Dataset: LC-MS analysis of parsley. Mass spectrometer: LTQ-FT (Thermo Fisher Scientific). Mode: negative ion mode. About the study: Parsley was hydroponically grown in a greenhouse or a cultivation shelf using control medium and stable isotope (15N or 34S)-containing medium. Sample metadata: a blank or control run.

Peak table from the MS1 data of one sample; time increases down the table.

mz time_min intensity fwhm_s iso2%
613.918 10.59 1.8e3 21 -
1343.898 10.59 1.7e3 13 -
1122.373 10.59 1.7e3 13 -
458.889 10.59 1.7e3 13 -
831.831 10.59 1.5e3 11 -
400.910 10.59 1.5e3 17 -
865.823 10.59 1.5e3 11 -
483.725 10.59 1.5e3 17 -
384.941 10.59 1.4e3 13 -
1348.935 10.59 1.4e3 17 -
854.830 10.59 1.4e3 13 -
845.085 10.59 1.3e3 13 -
479.854 10.59 1.3e3 13 -
694.861 10.59 1.3e3 11 -
368.920 10.59 1.3e3 21 -
899.821 10.59 1.3e3 11 -
452.913 10.59 1.2e3 13 -
526.229 10.59 1.2e3 21 -
1354.015 10.59 1.2e3 13 -
502.293 10.59 1.2e3 21 -
442.020 10.59 1.2e3 20 -
732.831 10.59 1.1e3 20 -
504.895 10.59 1.1e3 13 -
615.797 10.59 1.1e3 21 -
841.133 10.59 1.1e3 17 -
374.907 10.59 1.1e3 13 -
798.830 10.59 1.1e3 13 -
683.843 10.59 1.0e3 11 -
572.882 10.59 1.0e3 13 -
560.763 10.59 1.0e3 17 -
613.696 10.59 1.0e3 21 -
451.073 10.59 9.8e2 27 -
543.874 10.59 9.7e2 17 -
232.987 10.59 9.0e2 8 -
520.969 10.59 8.7e2 21 -
306.919 10.59 8.6e2 13 -
960.970 10.59 8.5e2 33 -
480.816 10.59 8.5e2 27 -
1118.880 10.59 8.4e2 17 -
654.889 10.59 8.2e2 13 -
744.783 10.64 3.5e3 13 -
258.916 10.64 3.5e3 14 -
190.929 10.64 2.9e3 15 -
528.871 10.64 1.6e3 13 -
596.858 10.64 1.6e3 17 -
235.927 10.64 1.3e3 27 -
442.010 10.64 1.2e3 21 -
332.922 10.64 1.0e3 17 -
333.938 10.64 9.3e2 21 -
526.191 10.74 8.6e2 21 -
480.432 10.89 8.8e2 21 -
307.856 10.93 9.1e2 11 -
581.571 10.99 1.4e3 45 -
526.186 10.99 1.2e3 21 -
613.881 10.99 9.6e2 50 -
736.657 10.99 8.7e2 26 -
581.559 11.03 9.0e2 13 -
650.003 11.16 1.3e3 38 -
480.445 11.16 8.8e2 23 -
736.649 11.31 9.1e2 19 -
526.171 11.52 8.4e2 14 -
581.600 11.64 1.1e3 12 -
526.206 11.64 1.1e3 19 -
650.018 11.64 1.0e3 27 -
480.449 11.64 8.2e2 15 -
526.188 11.85 1.1e3 15 -
480.434 11.85 8.4e2 41 -
581.560 11.85 8.0e2 13 -
736.655 11.89 8.8e2 10 -
613.883 11.89 8.0e2 10 -
581.590 11.97 1.3e3 27 -
650.006 11.97 1.2e3 53 -
526.197 11.97 1.2e3 27 -
736.670 11.97 9.3e2 24 -
480.445 12.01 9.0e2 15 -
581.600 12.06 1.2e3 14 -
650.000 12.10 1.1e3 17 -
581.583 12.14 1.3e3 38 -
581.565 12.14 1.0e3 13 -
1381.192 12.21 9.0e2 35 -
526.183 12.27 9.9e2 36 -
649.986 12.27 9.8e2 17 -
581.553 12.33 1.2e3 16 -
197.808 12.33 8.1e2 20 -
526.164 12.39 9.7e2 24 -
581.570 12.47 1.0e3 18 -
480.416 12.60 9.1e2 18 -
649.951 12.60 8.0e2 16 -
581.574 12.74 1.3e3 8 -
526.187 12.74 1.1e3 11 -
581.594 12.78 1.1e3 22 -
526.207 12.78 9.5e2 22 -
581.558 12.89 1.4e3 39 -
526.172 12.89 1.3e3 35 -
649.972 12.89 1.2e3 13 -
613.861 12.89 9.5e2 68 -
480.419 12.89 8.5e2 27 -
480.435 12.95 1.0e3 25 -
404.104 12.95 8.5e2 13 -
736.631 13.10 9.0e2 27 -
581.549 13.15 1.0e3 16 -
526.165 13.15 9.2e2 29 -
549.167 13.20 1.4e3 16 -
581.537 13.23 1.1e3 21 -
526.154 13.23 9.9e2 20 -
649.976 13.27 1.2e3 29 -
736.642 13.32 9.2e2 28 -
480.434 13.52 8.2e2 25 -
526.166 13.61 8.1e2 7 -
581.550 13.61 8.0e2 10 -
581.563 13.69 1.4e3 23 -
526.177 13.69 1.3e3 33 -
649.980 13.69 1.3e3 14 -
613.871 13.69 9.6e2 20 -
480.427 13.74 9.3e2 38 -
581.574 13.90 1.2e3 18 -
526.188 13.90 1.2e3 21 -
736.664 13.95 8.9e2 29 -
581.583 14.00 1.4e3 23 -
526.195 14.00 1.4e3 20 -
650.002 14.00 1.2e3 31 -
480.440 14.00 9.8e2 20 -
613.894 14.00 9.1e2 20 -
1381.218 14.00 8.1e2 19 -
526.206 14.17 1.1e3 39 -
480.454 14.17 8.8e2 54 -
1381.256 14.17 8.6e2 33 -
581.599 14.30 1.3e3 52 -
526.211 14.40 1.1e3 31 -
650.021 14.40 1.1e3 36 -
613.910 14.40 8.9e2 44 -
552.520 14.40 8.0e2 46 -
526.220 14.43 1.2e3 57 -
650.040 14.43 1.1e3 31 -
581.591 14.52 1.2e3 14 -
650.010 14.52 1.1e3 14 -
526.228 14.56 9.9e2 41 -
581.611 14.68 1.4e3 51 -
613.920 14.68 9.1e2 38 -
581.624 14.81 1.4e3 40 -
736.721 14.81 8.5e2 17 -
526.235 14.89 1.3e3 23 -
613.932 14.89 8.5e2 43 -
581.590 15.06 1.4e3 15 -
526.204 15.06 1.3e3 12 -
650.010 15.06 1.2e3 15 -
480.449 15.06 1.0e3 17 -
613.900 15.06 9.6e2 15 -
1381.249 15.10 8.7e2 31 -
650.020 15.23 1.2e3 30 -
613.911 15.23 9.0e2 30 -
736.692 15.23 8.6e2 38 -
650.032 15.27 1.2e3 21 -
480.460 15.31 9.9e2 44 -
526.195 15.52 1.3e3 24 -
613.888 15.52 9.3e2 15 -
581.581 15.57 1.5e3 18 -
480.440 15.57 1.0e3 21 -
526.188 15.57 9.4e2 26 -
1381.211 15.57 8.2e2 18 -
581.620 15.61 1.1e3 18 -
581.595 15.84 1.4e3 16 -
650.017 15.84 1.4e3 18 -
526.206 15.84 1.3e3 13 -
480.447 15.84 1.1e3 21 -
613.904 15.84 9.1e2 23 -
552.518 15.84 9.1e2 21 -
581.610 15.92 1.3e3 18 -
650.039 15.92 1.2e3 8 -
526.223 15.92 1.2e3 12 -
480.465 15.92 8.9e2 15 -
581.619 15.96 9.0e2 15 -
526.216 16.01 1.1e3 31 -
613.909 16.09 8.9e2 10 -
526.210 16.13 1.4e3 31 -
480.452 16.13 9.4e2 26 -
736.687 16.18 9.2e2 36 -
690.645 16.18 8.5e2 23 -
613.892 16.35 9.4e2 28 -
736.665 16.35 9.1e2 24 -
581.595 16.39 1.4e3 23 -
650.002 16.48 1.3e3 13 -
1381.216 16.48 9.0e2 39 -
581.602 16.61 1.1e3 16 -
650.021 16.61 1.0e3 16 -
613.909 16.61 8.5e2 21 -
526.172 16.65 9.7e2 11 -
649.975 16.65 8.9e2 11 -
613.878 16.70 1.0e3 48 -
480.430 16.70 9.8e2 56 -
526.179 16.74 1.1e3 25 -
690.615 16.74 7.9e2 33 -
581.590 16.82 1.3e3 10 -
526.201 16.82 1.2e3 10 -
613.901 16.82 9.0e2 13 -
736.679 16.82 8.9e2 13 -
480.448 16.82 7.9e2 10 -
736.663 16.90 8.5e2 20 -
581.571 16.95 1.4e3 53 -
649.991 16.95 1.3e3 28 -
